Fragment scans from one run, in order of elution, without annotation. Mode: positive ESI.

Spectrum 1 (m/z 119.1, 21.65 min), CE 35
98.4:100 68.9:87 107.2:71 110.0:57 118.9:50 91.0:41 60.0:16 116.2:15 108.1:11 101.1:11 97.3:6 75.1:6 87.0:6 110.7:5 78.0:4 99.2:4 77.2:4 105.1:4 104.0:4 89.4:3

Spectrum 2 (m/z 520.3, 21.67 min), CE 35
503.3:100 504.4:20

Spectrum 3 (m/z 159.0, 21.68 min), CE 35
96.9:100 114.9:21 90.9:15 117.9:14 129.0:11 117.0:10 107.0:8 112.9:6 131.1:6 138.2:6 141.0:5 114.1:4 147.5:4 146.8:3

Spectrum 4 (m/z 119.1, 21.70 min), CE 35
98.4:100 110.0:92 69.0:89 107.3:71 91.1:53 118.9:38 59.9:19 101.1:12 114.1:8 87.1:8 71.1:8 113.1:8 108.0:6 116.0:6 105.4:5 102.0:5 97.3:5 99.1:4 85.2:3

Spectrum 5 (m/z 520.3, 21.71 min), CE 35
503.3:100 504.3:22

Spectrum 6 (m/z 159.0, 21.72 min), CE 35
96.9:100 91.0:23 115.0:20 118.0:14 129.0:12 117.0:11 138.3:11 106.9:7 147.2:7 113.0:6 131.0:4 141.1:4 107.9:3

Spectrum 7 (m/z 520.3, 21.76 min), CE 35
503.3:100 502.7:16 473.7:4

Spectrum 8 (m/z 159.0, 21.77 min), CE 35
97.0:100 115.0:19 90.9:18 118.0:14 116.8:12 128.9:11 106.9:7 138.3:6 113.0:6 147.5:5 131.0:5 146.8:4 141.2:4 114.0:4

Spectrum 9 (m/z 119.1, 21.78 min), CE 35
98.4:100 68.9:67 110.0:53 91.0:45 107.3:33 119.0:30 60.0:18 99.2:8 108.0:8 85.0:8 105.1:7 101.0:4 112.0:3

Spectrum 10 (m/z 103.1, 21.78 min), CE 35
81.9:100 60.0:74 90.8:71

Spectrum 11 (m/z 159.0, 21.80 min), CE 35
116.9:100 106.9:50 97.0:30 91.0:7 137.6:7 146.7:7 115.0:6 118.0:4 141.1:3 128.9:3 114.0:3

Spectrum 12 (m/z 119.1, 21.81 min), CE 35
98.3:100 69.1:66 107.3:58 110.0:49 118.9:32 91.0:31 60.0:25 99.1:8 116.8:6 115.9:6 96.8:4 101.3:4 73.0:4 105.1:3

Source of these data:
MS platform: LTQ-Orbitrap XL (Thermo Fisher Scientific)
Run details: a blank or control run
Title: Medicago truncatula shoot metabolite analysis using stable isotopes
